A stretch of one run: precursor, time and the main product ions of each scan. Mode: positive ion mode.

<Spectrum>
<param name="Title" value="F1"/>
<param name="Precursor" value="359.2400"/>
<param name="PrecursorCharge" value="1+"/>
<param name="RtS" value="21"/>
<masses>60.056 70.065 72.081 81.034 84.044 84.081 86.096 87.055 102.055 110.071 112.087 115.087 116.071 129.102 130.086 147.113 156.077 157.133 158.092 175.119 185.129 185.165 200.139 213.160 225.171 244.165 260.197 288.203</masses>
<heights>110 595 562 81 118 536 999 64 58 84 112 65 110 468 427 722 74 177 88 333 57 365 80 87 95 77 110 58</heights>
</Spectrum>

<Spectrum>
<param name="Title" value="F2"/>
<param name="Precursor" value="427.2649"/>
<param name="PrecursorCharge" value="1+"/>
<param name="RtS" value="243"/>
<masses>109.101 126.022 137.096 164.084 165.091 166.095 176.083 192.078 203.107 205.123 274.193 301.180 302.187 427.267</masses>
<heights>33 131 41 128 999 73 68 39 52 73 31 31 128 618</heights>
</Spectrum>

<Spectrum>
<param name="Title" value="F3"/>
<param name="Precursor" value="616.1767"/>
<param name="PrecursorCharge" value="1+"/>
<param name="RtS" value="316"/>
<masses>498.150 499.155 557.164 558.167 616.177</masses>
<heights>137 25 512 79 999</heights>
</Spectrum>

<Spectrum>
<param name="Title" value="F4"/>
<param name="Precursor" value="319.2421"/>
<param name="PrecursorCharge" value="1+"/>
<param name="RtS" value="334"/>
<masses>60.045 95.085 107.085 109.102 125.890 133.101 179.005 209.133 210.136 223.148 237.163 263.180 282.278 300.290 319.242</masses>
<heights>212 24 25 22 18 17 19 517 25 83 20 26 29 30 999</heights>
</Spectrum>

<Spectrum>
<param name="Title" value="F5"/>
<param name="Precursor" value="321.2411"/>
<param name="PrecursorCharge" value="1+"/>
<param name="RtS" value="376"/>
<masses>95.086 112.870 123.080 151.112 179.143 265.180 269.041 303.231 321.240</masses>
<heights>178 40 221 402 501 63 52 79 999</heights>
</Spectrum>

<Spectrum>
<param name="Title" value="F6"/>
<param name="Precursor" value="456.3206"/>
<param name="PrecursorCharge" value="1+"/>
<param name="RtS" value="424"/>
<masses>50.766 52.450 59.647 69.389 92.517 135.666 184.661 321.275 424.178 456.322</masses>
<heights>30 32 32 34 39 43 44 537 42 999</heights>
</Spectrum>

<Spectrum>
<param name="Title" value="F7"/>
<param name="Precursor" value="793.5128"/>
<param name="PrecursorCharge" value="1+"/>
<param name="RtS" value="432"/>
<masses>319.194 320.198 337.205 338.210 393.231 439.235</masses>
<heights>999 73 949 84 379 49</heights>
</Spectrum>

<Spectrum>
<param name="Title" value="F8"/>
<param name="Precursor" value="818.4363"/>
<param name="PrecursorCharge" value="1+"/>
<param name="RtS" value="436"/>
<masses>56.023 62.982 86.097 88.997 116.914 227.005 247.276 325.211 343.196 428.158 468.220</masses>
<heights>36 185 82 246 46 49 51 999 72 54 43</heights>
</Spectrum>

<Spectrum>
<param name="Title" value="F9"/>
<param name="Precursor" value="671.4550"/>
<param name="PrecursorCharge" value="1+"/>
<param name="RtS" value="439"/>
<masses>317.179 318.182 319.194 335.189 337.204 393.233</masses>
<heights>999 43 276 148 223 37</heights>
</Spectrum>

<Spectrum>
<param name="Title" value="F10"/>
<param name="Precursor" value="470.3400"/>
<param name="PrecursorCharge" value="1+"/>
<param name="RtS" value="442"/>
<masses>67.931 321.275 383.175 470.337</masses>
<heights>31 471 50 999</heights>
</Spectrum>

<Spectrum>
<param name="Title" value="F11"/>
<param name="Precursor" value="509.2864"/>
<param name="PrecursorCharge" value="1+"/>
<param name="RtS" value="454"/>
<masses>88.039 155.011 373.211 499.172 509.287</masses>
<heights>213 50 331 61 999</heights>
</Spectrum>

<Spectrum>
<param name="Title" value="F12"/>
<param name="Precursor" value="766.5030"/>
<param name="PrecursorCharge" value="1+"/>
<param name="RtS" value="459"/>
<masses>55.935 90.948 97.101 103.862 151.977 251.073 256.077 270.090 334.160 335.168 336.174 337.182 339.291 354.184 355.192 410.211 438.752 567.476 684.338</masses>
<heights>118 72 67 46 62 64 131 56 79 73 999 455 500 90 275 238 59 62 61</heights>
</Spectrum>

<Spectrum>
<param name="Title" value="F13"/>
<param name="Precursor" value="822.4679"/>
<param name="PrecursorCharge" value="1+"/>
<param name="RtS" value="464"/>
<masses>62.982 88.997 162.907 325.211 327.227 328.230 430.176 444.155 822.467</masses>
<heights>73 282 65 45 999 82 190 45 104</heights>
</Spectrum>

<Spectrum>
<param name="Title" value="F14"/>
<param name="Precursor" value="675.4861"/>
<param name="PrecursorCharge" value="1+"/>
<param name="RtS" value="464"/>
<masses>59.050 71.930 76.957 77.932 177.076 224.253 263.051 319.194 320.199 321.209 337.204 338.207 339.220 339.258 360.216 395.244 454.906 489.853</masses>
<heights>52 33 33 31 34 32 34 945 54 342 999 122 737 48 44 56 40 41</heights>
</Spectrum>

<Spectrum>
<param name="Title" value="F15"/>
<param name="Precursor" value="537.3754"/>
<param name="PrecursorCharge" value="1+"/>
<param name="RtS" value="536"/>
<masses>67.010 69.917 73.978 158.052 225.109 282.278 325.670 537.377</masses>
<heights>53 47 54 58 398 547 56 999</heights>
</Spectrum>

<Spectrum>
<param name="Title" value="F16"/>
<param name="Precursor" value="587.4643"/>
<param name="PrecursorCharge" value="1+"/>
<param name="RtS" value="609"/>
<masses>101.908 202.866 375.360 419.845 557.048 587.463</masses>
<heights>58 65 75 70 88 999</heights>
</Spectrum>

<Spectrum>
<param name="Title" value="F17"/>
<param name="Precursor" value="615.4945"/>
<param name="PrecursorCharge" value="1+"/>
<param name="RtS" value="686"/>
<masses>51.445 63.125 63.674 67.731 126.796 142.588 151.647 329.862 615.496</masses>
<heights>36 47 42 49 54 45 57 52 999</heights>
</Spectrum>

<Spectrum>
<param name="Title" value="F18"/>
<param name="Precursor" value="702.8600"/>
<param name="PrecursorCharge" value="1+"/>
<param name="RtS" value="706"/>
<masses>90.977 158.964 226.952 294.939 362.926</masses>
<heights>601 692 999 33 152</heights>
</Spectrum>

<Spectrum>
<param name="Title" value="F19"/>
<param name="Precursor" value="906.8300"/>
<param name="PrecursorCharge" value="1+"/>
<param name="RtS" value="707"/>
<masses>90.977 158.964 226.952 362.926 430.914</masses>
<heights>444 531 999 164 98</heights>
</Spectrum>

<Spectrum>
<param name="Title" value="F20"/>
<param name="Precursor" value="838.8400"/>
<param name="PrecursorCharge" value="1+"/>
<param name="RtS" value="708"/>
<masses>90.977 158.964 226.952 294.939 362.926 430.913</masses>
<heights>421 512 999 46 194 85</heights>
</Spectrum>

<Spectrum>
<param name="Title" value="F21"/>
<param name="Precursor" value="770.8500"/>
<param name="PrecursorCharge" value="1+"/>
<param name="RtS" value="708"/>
<masses>90.977 158.964 226.951 294.938 362.927</masses>
<heights>462 596 999 48 166</heights>
</Spectrum>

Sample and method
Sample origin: Mus musculus
Instrument: Q Exactive
Study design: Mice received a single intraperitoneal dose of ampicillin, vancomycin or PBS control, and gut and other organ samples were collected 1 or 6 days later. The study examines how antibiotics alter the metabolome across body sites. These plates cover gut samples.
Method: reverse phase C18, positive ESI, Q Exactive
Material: ileum
Extract: methanol-water (1:1)
Data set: ABX 3D Mouse Plates 1-16
